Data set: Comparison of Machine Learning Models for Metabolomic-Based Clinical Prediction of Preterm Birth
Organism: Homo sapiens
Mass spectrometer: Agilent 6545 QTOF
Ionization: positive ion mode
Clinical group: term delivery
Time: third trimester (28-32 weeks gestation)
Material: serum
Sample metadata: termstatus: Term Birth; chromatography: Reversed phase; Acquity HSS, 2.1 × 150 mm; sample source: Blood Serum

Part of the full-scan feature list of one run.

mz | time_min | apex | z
117.039 | 2.96 | 3.2e3 | -
107.542 | 2.96 | 1.0e3 | -
87.028 | 2.96 | 8.4e2 | -
233.077 | 2.96 | 8.2e2 | -
181.047 | 2.97 | 2.6e3 | -
138.053 | 2.97 | 2.3e3 | -
125.107 | 2.97 | 1.7e3 | -
188.032 | 2.97 | 8.8e2 | -
155.068 | 2.98 | 7.4e2 | -
104.008 | 2.99 | 6.8e2 | -
379.710 | 2.99 | 1.1e3 | 2
220.117 | 2.99 | 7.8e2 | -
242.100 | 3.00 | 1.1e3 | -
273.094 | 3.00 | 1.0e3 | -
88.509 | 3.00 | 7.2e2 | -
128.951 | 3.00 | 1.1e3 | -
228.120 | 3.01 | 2.7e3 | -
180.063 | 3.01 | 9.0e2 | -
395.177 | 3.01 | 5.2e2 | -
171.063 | 3.02 | 3.6e3 | -
231.084 | 3.02 | 2.4e3 | -
245.099 | 3.02 | 1.9e3 | -
178.122 | 3.02 | 5.5e2 | -
305.119 | 3.02 | 1.3e3 | -
437.311 | 3.02 | 8.0e2 | -
207.024 | 3.02 | 7.5e2 | -
121.521 | 3.03 | 9.4e2 | -
249.064 | 3.03 | 5.8e2 | -
122.019 | 3.03 | 5.5e2 | -
214.143 | 3.03 | 5.1e2 | -
111.044 | 3.03 | 5.0e2 | -
226.105 | 3.04 | 1.4e3 | -
90.008 | 3.04 | 9.9e2 | -
289.125 | 3.04 | 8.7e2 | -
110.060 | 3.04 | 6.0e2 | -
232.154 | 3.04 | 2.1e3 | -
173.078 | 3.04 | 1.9e3 | -
167.068 | 3.04 | 1.3e3 | -
211.144 | 3.04 | 7.5e2 | -
218.138 | 3.04 | 6.4e2 | -
81.520 | 3.06 | 3.6e3 | -
238.107 | 3.06 | 1.1e3 | -
192.063 | 3.06 | 8.5e2 | -
183.073 | 3.07 | 1.5e3 | -
95.086 | 3.07 | 5.9e2 | -
257.099 | 3.08 | 1.8e3 | -
257.149 | 3.08 | 1.2e3 | -
233.070 | 3.08 | 6.7e2 | -
229.068 | 3.08 | 3.6e3 | 1
201.073 | 3.08 | 2.3e3 | -
182.079 | 3.08 | 1.3e3 | -
181.072 | 3.08 | 1.1e3 | -
190.047 | 3.08 | 9.5e2 | -
431.225 | 3.09 | 3.5e3 | -
239.089 | 3.09 | 2.0e3 | -
215.089 | 3.09 | 1.2e3 | -
279.170 | 3.09 | 5.3e2 | -
169.097 | 3.10 | 1.3e3 | -
195.063 | 3.10 | 8.1e2 | -
279.131 | 3.10 | 7.9e2 | -
432.218 | 3.10 | 6.6e2 | -
144.102 | 3.10 | 6.4e2 | -
259.115 | 3.12 | 7.8e2 | -
106.515 | 3.13 | 5.7e2 | -
107.541 | 3.14 | 1.6e3 | -
263.080 | 3.14 | 8.3e2 | -
129.554 | 3.14 | 5.2e2 | -
133.051 | 3.15 | 6.3e2 | -
170.996 | 3.15 | 5.4e2 | -
128.528 | 3.15 | 5.6e2 | -
124.076 | 3.15 | 5.4e2 | -
87.028 | 3.16 | 1.1e3 | -
205.045 | 3.16 | 6.8e2 | -
97.065 | 3.16 | 6.3e2 | -
224.090 | 3.16 | 1.8e3 | -
225.122 | 3.16 | 6.3e2 | -
319.162 | 3.18 | 2.2e3 | -
332.205 | 3.18 | 1.0e3 | -
471.230 | 3.18 | 6.1e2 | -
242.100 | 3.18 | 8.2e2 | -
149.057 | 3.19 | 7.0e2 | -
155.069 | 3.19 | 6.3e2 | -
152.107 | 3.19 | 5.2e2 | -
235.055 | 3.20 | 5.1e2 | -
258.206 | 3.20 | 3.6e3 | 1
247.115 | 3.20 | 5.8e2 | -
193.084 | 3.21 | 2.1e3 | -
146.118 | 3.21 | 1.6e3 | -
379.183 | 3.21 | 5.5e2 | -
176.128 | 3.21 | 6.2e2 | -
287.109 | 3.22 | 9.5e2 | -
100.112 | 3.22 | 8.3e2 | -
201.073 | 3.23 | 1.3e3 | -
70.012 | 3.23 | 9.7e2 | -
168.100 | 3.23 | 6.2e2 | -
208.095 | 3.24 | 1.9e3 | -
143.070 | 3.25 | 2.0e3 | -
165.053 | 3.25 | 1.0e3 | -
214.143 | 3.25 | 1.8e3 | -
283.165 | 3.25 | 9.5e2 | -
111.525 | 3.25 | 5.0e2 | -
196.095 | 3.26 | 7.2e2 | -
237.083 | 3.26 | 9.3e2 | -
105.526 | 3.26 | 7.1e2 | -
249.064 | 3.26 | 5.7e2 | -
140.107 | 3.27 | 1.8e3 | -
276.143 | 3.27 | 1.7e3 | -
165.112 | 3.27 | 1.4e3 | -
158.002 | 3.27 | 1.0e3 | -
164.068 | 3.27 | 6.2e2 | -
153.052 | 3.27 | 6.0e2 | -
335.157 | 3.27 | 5.3e2 | -
175.034 | 3.27 | 1.2e3 | -
220.146 | 3.27 | 1.1e3 | -
491.655 | 3.27 | 9.9e2 | 2
221.091 | 3.27 | 8.9e2 | -
357.728 | 3.27 | 6.3e2 | -
231.054 | 3.27 | 6.3e2 | -
129.090 | 3.27 | 5.3e2 | -
404.215 | 3.28 | 3.0e3 | 1
113.541 | 3.28 | 7.6e2 | -
244.129 | 3.28 | 6.8e2 | -
472.682 | 3.28 | 5.7e2 | -
222.145 | 3.28 | 5.1e2 | -
189.075 | 3.28 | 1.2e3 | -
185.115 | 3.29 | 1.9e3 | -
250.105 | 3.29 | 9.6e2 | -
309.180 | 3.29 | 6.1e2 | -
194.079 | 3.31 | 9.0e2 | -
191.093 | 3.31 | 2.2e3 | -
111.080 | 3.31 | 8.3e2 | -
222.112 | 3.31 | 5.9e2 | -
209.078 | 3.32 | 1.7e3 | -
156.112 | 3.32 | 6.2e2 | -
192.098 | 3.32 | 5.5e2 | -
187.076 | 3.32 | 7.9e2 | -
197.128 | 3.32 | 5.1e2 | -
225.073 | 3.33 | 2.0e3 | -
152.107 | 3.33 | 8.9e2 | -
268.117 | 3.33 | 3.3e3 | 1
243.083 | 3.33 | 3.2e3 | 1
195.074 | 3.33 | 1.4e3 | -
212.097 | 3.33 | 9.4e2 | -
280.128 | 3.33 | 5.3e2 | -
287.109 | 3.34 | 1.1e3 | -
351.151 | 3.34 | 9.5e2 | -
199.058 | 3.34 | 3.4e3 | -
337.172 | 3.34 | 5.8e2 | -
542.294 | 3.35 | 2.7e3 | 1
145.086 | 3.35 | 2.6e3 | -
182.078 | 3.35 | 2.0e3 | -
167.068 | 3.35 | 1.7e3 | -
357.089 | 3.35 | 9.5e2 | -
124.009 | 3.35 | 7.8e2 | -
329.090 | 3.35 | 7.6e2 | -
98.976 | 3.35 | 6.7e2 | -
139.073 | 3.35 | 5.7e2 | -
129.038 | 3.35 | 5.2e2 | -
363.132 | 3.36 | 2.5e3 | 1
173.065 | 3.36 | 1.8e3 | -
109.064 | 3.36 | 1.6e3 | -
228.124 | 3.36 | 1.1e3 | -
391.130 | 3.36 | 1.0e3 | -
293.090 | 3.36 | 9.4e2 | -
242.070 | 3.36 | 9.1e2 | -
110.011 | 3.36 | 7.5e2 | -
264.038 | 3.36 | 6.0e2 | -
263.021 | 3.36 | 6.0e2 | -
114.969 | 3.36 | 5.9e2 | -
237.110 | 3.36 | 5.3e2 | -
367.149 | 3.36 | 3.8e3 | -
124.042 | 3.36 | 1.4e3 | -
57.069 | 3.36 | 1.1e3 | -
277.115 | 3.36 | 1.1e3 | -
105.015 | 3.36 | 9.0e2 | -
164.060 | 3.36 | 8.6e2 | -
133.047 | 3.36 | 7.7e2 | -
269.030 | 3.36 | 7.0e2 | -
121.539 | 3.36 | 6.9e2 | -
525.220 | 3.36 | 6.0e2 | -
385.114 | 3.36 | 5.6e2 | -
138.044 | 3.36 | 5.3e2 | -
547.201 | 3.36 | 5.2e2 | -
254.108 | 3.36 | 5.2e2 | -
167.997 | 3.37 | 2.1e3 | -
103.528 | 3.37 | 7.7e2 | -
201.044 | 3.37 | 7.2e2 | -
89.530 | 3.37 | 5.2e2 | -
432.209 | 3.37 | 1.7e3 | -
202.108 | 3.37 | 1.2e3 | -
171.099 | 3.37 | 1.1e3 | -
367.182 | 3.38 | 2.0e3 | 1
225.109 | 3.38 | 1.8e3 | -
163.034 | 3.38 | 1.4e3 | -
334.173 | 3.38 | 1.1e3 | -
255.120 | 3.38 | 9.8e2 | -
260.149 | 3.38 | 3.5e3 | -
184.097 | 3.38 | 1.8e3 | -
395.178 | 3.38 | 1.3e3 | -
202.047 | 3.38 | 9.7e2 | -
425.188 | 3.38 | 9.4e2 | -
211.144 | 3.38 | 9.3e2 | -
170.081 | 3.38 | 6.2e2 | -
349.139 | 3.38 | 5.8e2 | -
368.152 | 3.38 | 5.3e2 | -
521.333 | 3.39 | 7.7e2 | -
265.115 | 3.39 | 7.0e2 | -
321.141 | 3.39 | 1.9e3 | 1
299.159 | 3.39 | 8.1e2 | -
175.096 | 3.39 | 5.1e2 | -
178.084 | 3.40 | 2.1e3 | -
102.091 | 3.40 | 7.0e2 | -
214.118 | 3.40 | 5.8e2 | -
223.108 | 3.41 | 3.0e3 | -
225.122 | 3.41 | 1.6e3 | -
323.100 | 3.41 | 1.3e3 | -
120.081 | 3.41 | 9.7e2 | -
294.138 | 3.41 | 8.2e2 | -
267.169 | 3.41 | 5.7e2 | -
187.088 | 3.41 | 3.1e3 | -
139.051 | 3.41 | 1.7e3 | -
256.175 | 3.41 | 1.3e3 | -
277.109 | 3.41 | 5.4e2 | -
307.162 | 3.42 | 7.7e2 | -
228.092 | 3.42 | 5.5e2 | -
223.144 | 3.42 | 1.1e3 | -
73.065 | 3.42 | 7.4e2 | -
107.541 | 3.42 | 7.0e2 | -
151.036 | 3.43 | 8.2e2 | -
87.028 | 3.43 | 7.5e2 | -
569.290 | 3.43 | 6.6e2 | -
89.060 | 3.43 | 6.6e2 | -
111.044 | 3.43 | 3.6e3 | -
167.001 | 3.43 | 3.3e3 | -
166.084 | 3.43 | 2.8e3 | -
219.054 | 3.43 | 1.4e3 | -
259.048 | 3.43 | 8.3e2 | -
208.028 | 3.43 | 5.7e2 | -
130.028 | 3.43 | 5.7e2 | -
104.518 | 3.44 | 1.7e3 | -
205.044 | 3.44 | 1.6e3 | -
144.102 | 3.44 | 1.1e3 | -
180.063 | 3.44 | 7.8e2 | -
241.154 | 3.44 | 7.1e2 | -
346.173 | 3.44 | 6.2e2 | -
117.102 | 3.44 | 2.7e3 | -
693.366 | 3.45 | 1.0e3 | -
277.115 | 3.45 | 5.7e2 | -
267.133 | 3.45 | 2.6e3 | -
478.251 | 3.45 | 2.4e3 | -
295.158 | 3.45 | 1.6e3 | 2
391.202 | 3.45 | 7.1e2 | -
152.082 | 3.45 | 5.6e2 | -
543.294 | 3.45 | 5.2e2 | -
371.089 | 3.45 | 5.0e2 | -
441.331 | 3.46 | 3.1e3 | 1
257.099 | 3.46 | 2.7e3 | -
160.076 | 3.46 | 1.0e3 | -
276.117 | 3.46 | 6.2e2 | -
203.054 | 3.46 | 5.1e2 | -
275.109 | 3.47 | 3.2e3 | -
409.187 | 3.47 | 2.8e3 | 1
589.308 | 3.47 | 2.1e3 | 1
379.183 | 3.47 | 2.0e3 | 1
142.065 | 3.47 | 1.1e3 | -
289.049 | 3.47 | 9.0e2 | -
117.057 | 3.47 | 8.7e2 | -
390.199 | 3.47 | 3.6e3 | -
130.065 | 3.47 | 2.4e3 | -
249.061 | 3.47 | 2.0e3 | 1
143.072 | 3.47 | 1.9e3 | -
302.147 | 3.47 | 1.3e3 | -
270.095 | 3.47 | 1.0e3 | -
115.054 | 3.47 | 7.2e2 | -
635.324 | 3.47 | 6.7e2 | -
142.539 | 3.47 | 6.4e2 | -
335.091 | 3.47 | 5.3e2 | -
447.133 | 3.47 | 5.2e2 | -
394.233 | 3.48 | 2.4e3 | 1
256.116 | 3.48 | 7.9e2 | -
91.054 | 3.48 | 6.5e2 | -
122.021 | 3.48 | 5.2e2 | -
229.104 | 3.48 | 3.4e3 | 1
301.125 | 3.48 | 2.5e3 | -
431.225 | 3.48 | 1.9e3 | -
217.068 | 3.48 | 1.0e3 | -
238.107 | 3.49 | 8.1e2 | -
200.090 | 3.49 | 1.4e3 | -
237.109 | 3.49 | 1.3e3 | -
515.283 | 3.49 | 1.2e3 | 1
223.057 | 3.50 | 3.1e3 | -
464.235 | 3.50 | 1.5e3 | 1
114.091 | 3.50 | 2.8e3 | -
136.073 | 3.50 | 1.0e3 | -
235.105 | 3.50 | 8.7e2 | -
297.093 | 3.50 | 6.0e2 | -
289.125 | 3.51 | 1.5e3 | -
172.052 | 3.51 | 1.1e3 | -
269.099 | 3.51 | 9.3e2 | -
299.113 | 3.51 | 6.9e2 | -
321.150 | 3.51 | 5.4e2 | -
185.114 | 3.52 | 2.2e3 | -
240.122 | 3.52 | 6.8e2 | -
193.084 | 3.53 | 2.4e3 | -
197.128 | 3.53 | 7.3e2 | -
373.191 | 3.53 | 7.3e2 | -
281.112 | 3.53 | 3.6e3 | 1
236.128 | 3.53 | 3.4e3 | 1
237.159 | 3.53 | 2.9e3 | 1
177.050 | 3.53 | 6.3e2 | -
445.241 | 3.54 | 3.1e3 | 1
173.108 | 3.54 | 1.4e3 | -
189.123 | 3.54 | 1.0e3 | -
115.075 | 3.54 | 9.6e2 | -
199.058 | 3.54 | 7.9e2 | -
284.160 | 3.54 | 5.9e2 | -
167.068 | 3.54 | 1.1e3 | -
102.091 | 3.54 | 9.9e2 | -
397.305 | 3.54 | 8.8e2 | -
258.108 | 3.54 | 5.4e2 | -
231.170 | 3.55 | 3.3e3 | 1
253.154 | 3.55 | 8.7e2 | -
602.312 | 3.55 | 7.5e2 | -
388.183 | 3.55 | 5.6e2 | -
144.174 | 3.55 | 3.8e3 | 1
337.172 | 3.55 | 1.4e3 | -
189.014 | 3.55 | 1.1e3 | -
575.303 | 3.55 | 5.7e2 | -
127.039 | 3.55 | 5.5e2 | -
138.091 | 3.56 | 8.5e2 | -
341.057 | 3.56 | 5.1e2 | -
261.064 | 3.57 | 3.7e3 | 1
187.028 | 3.57 | 7.6e2 | -
433.213 | 3.57 | 6.1e2 | -
226.016 | 3.57 | 3.8e3 | 1
131.036 | 3.57 | 3.4e3 | -
479.122 | 3.57 | 2.9e3 | 1
215.076 | 3.57 | 1.6e3 | -
210.044 | 3.57 | 1.6e3 | -
215.023 | 3.57 | 1.2e3 | -
126.039 | 3.57 | 1.2e3 | -
193.045 | 3.57 | 1.2e3 | -
106.027 | 3.57 | 1.1e3 | -
457.141 | 3.57 | 1.0e3 | -
473.105 | 3.57 | 7.9e2 | -
131.070 | 3.57 | 5.4e2 | -
314.043 | 3.57 | 5.0e2 | -
261.124 | 3.58 | 3.7e3 | 1
96.520 | 3.58 | 1.6e3 | -
321.062 | 3.58 | 1.3e3 | -
391.127 | 3.58 | 6.9e2 | -
315.051 | 3.58 | 6.5e2 | -
641.122 | 3.58 | 5.9e2 | -
260.011 | 3.58 | 5.9e2 | -
625.150 | 3.58 | 5.6e2 | -
429.142 | 3.58 | 5.3e2 | -
379.133 | 3.58 | 1.4e3 | -
187.096 | 3.59 | 1.6e3 | -
582.297 | 3.59 | 1.4e3 | 1
285.119 | 3.59 | 1.0e3 | -
195.149 | 3.59 | 8.4e2 | -
237.004 | 3.59 | 6.8e2 | -
432.209 | 3.59 | 3.2e3 | -
448.240 | 3.59 | 1.3e3 | 1
126.593 | 3.59 | 8.4e2 | -
273.157 | 3.59 | 7.7e2 | -
165.138 | 3.59 | 7.3e2 | -
345.151 | 3.59 | 6.8e2 | -
103.590 | 3.60 | 2.2e3 | -
184.169 | 3.60 | 1.8e3 | -
168.100 | 3.60 | 1.1e3 | -
56.049 | 3.60 | 1.1e3 | -
148.112 | 3.60 | 8.0e2 | -
128.107 | 3.60 | 6.9e2 | -
418.228 | 3.60 | 2.7e3 | 1
200.128 | 3.60 | 1.9e3 | -
132.102 | 3.60 | 1.7e3 | -
202.113 | 3.60 | 1.6e3 | -
617.314 | 3.60 | 1.5e3 | -
211.058 | 3.60 | 1.2e3 | -
410.227 | 3.60 | 1.1e3 | -
180.063 | 3.60 | 5.8e2 | -
545.293 | 3.61 | 3.0e3 | 1
319.162 | 3.61 | 2.7e3 | -
158.118 | 3.61 | 1.7e3 | -
245.099 | 3.61 | 1.5e3 | -
693.366 | 3.61 | 7.0e2 | -
154.084 | 3.62 | 2.5e3 | -
182.079 | 3.62 | 2.2e3 | -
180.100 | 3.62 | 1.0e3 | -
263.080 | 3.62 | 6.5e2 | -
219.110 | 3.62 | 2.5e3 | 1
259.151 | 3.62 | 1.6e3 | -
543.283 | 3.62 | 1.4e3 | 1
216.123 | 3.62 | 9.6e2 | -
194.079 | 3.63 | 5.5e2 | -
515.282 | 3.63 | 7.0e2 | -
141.091 | 3.63 | 5.3e2 | -
478.251 | 3.64 | 2.4e3 | -
275.136 | 3.64 | 9.8e2 | -
